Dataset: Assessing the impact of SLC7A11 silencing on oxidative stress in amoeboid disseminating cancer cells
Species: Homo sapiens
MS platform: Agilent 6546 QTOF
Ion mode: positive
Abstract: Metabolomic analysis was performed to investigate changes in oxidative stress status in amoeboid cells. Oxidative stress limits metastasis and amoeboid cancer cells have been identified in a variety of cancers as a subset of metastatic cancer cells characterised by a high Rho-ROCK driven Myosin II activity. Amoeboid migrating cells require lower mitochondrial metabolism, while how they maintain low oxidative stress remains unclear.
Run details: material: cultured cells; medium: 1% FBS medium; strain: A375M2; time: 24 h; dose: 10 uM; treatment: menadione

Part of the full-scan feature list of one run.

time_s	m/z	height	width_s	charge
428	160.059	7.8e3	11	-
428	375.198	7.5e3	8	-
428	366.076	7.4e3	6	-
428	196.915	7.0e3	9	-
428	109.075	6.9e3	21	-
428	355.154	6.3e3	11	-
429	311.151	2.3e4	5	1
429	317.119	1.3e4	20	1
429	377.122	9.9e3	6	-
429	123.078	6.7e3	10	-
429	678.946	6.5e3	11	-
429	502.985	5.4e3	26	-
430	313.221	2.3e4	9	-
430	481.002	2.1e4	11	1
430	258.107	1.4e4	3	-
430	465.028	7.1e3	12	-
430	371.226	6.9e3	10	-
430	152.055	5.3e3	17	-
431	157.096	3.2e4	19	-
431	220.933	3.0e4	25	-
431	634.984	2.3e4	8	1
431	703.125	1.5e4	7	1
431	414.995	1.3e4	9	-
431	527.162	1.1e4	6	-
431	304.148	1.0e4	11	-
431	396.895	1.0e4	41	-
431	656.962	9.9e3	11	-
431	370.126	9.9e3	6	-
431	184.114	8.3e3	17	-
431	725.101	8.3e3	6	-
431	283.067	7.3e3	10	-
431	246.126	7.3e3	7	-
431	511.193	6.9e3	5	-
431	672.931	6.7e3	14	-
431	465.038	6.4e3	11	-
431	741.070	6.2e3	9	-
431	399.018	5.6e3	8	-
431	917.034	5.5e3	7	-
432	326.130	2.6e4	8	1
432	239.032	2.1e4	19	1
432	439.111	2.0e4	7	1
432	443.044	1.3e4	12	1
432	285.037	7.9e3	19	-
432	418.877	6.9e3	31	-
432	771.267	6.2e3	8	-
432	549.149	5.9e3	4	-
432	137.070	5.6e3	17	-
433	100.081	1.9e4	20	-
433	171.120	1.3e4	20	-
433	268.108	8.7e3	13	-
433	753.097	7.1e3	14	-
433	483.137	6.2e3	8	-
434	139.086	2.2e4	17	-
434	555.157	2.1e4	10	1
434	305.132	1.4e4	13	1
434	338.094	1.3e4	7	-
434	511.131	8.8e3	10	-
435	196.124	3.0e4	18	-
435	153.101	1.9e4	17	-
435	731.119	1.6e4	12	1
435	401.212	1.1e4	5	-
435	125.070	9.2e3	18	-
435	259.127	8.9e3	14	-
435	539.182	8.6e3	11	1
435	781.099	8.4e3	6	-
435	101.070	8.2e3	14	-
435	211.117	5.4e3	6	-
436	213.122	3.2e4	16	1
436	277.137	2.7e4	7	-
436	142.085	2.5e4	15	-
436	759.114	1.8e4	6	1
436	231.132	1.5e4	7	-
436	153.065	1.3e4	24	-
436	567.179	1.3e4	7	1
436	493.032	1.1e4	8	-
436	174.075	1.0e4	8	-
436	453.279	8.6e3	6	-
436	144.064	7.7e3	9	-
436	190.069	7.4e3	12	-
436	551.162	6.5e3	14	-
436	143.088	6.4e3	19	-
436	186.057	5.6e3	4	-
436	168.064	5.6e3	15	-
437	281.072	1.2e4	7	-
437	374.912	1.1e4	25	-
437	186.184	1.0e4	5	-
437	136.038	9.1e3	7	-
437	262.163	9.1e3	13	-
437	781.089	8.5e3	7	-
437	279.072	7.5e3	15	-
437	122.059	6.2e3	15	-
437	266.107	6.1e3	14	-
438	186.075	1.9e4	7	-
439	256.164	1.4e4	14	-
439	278.145	1.1e4	13	-
439	454.238	6.4e3	6	-
440	285.080	2.9e4	14	-
440	245.122	2.8e4	8	-
440	496.967	9.7e3	20	-
440	182.108	8.0e3	17	-
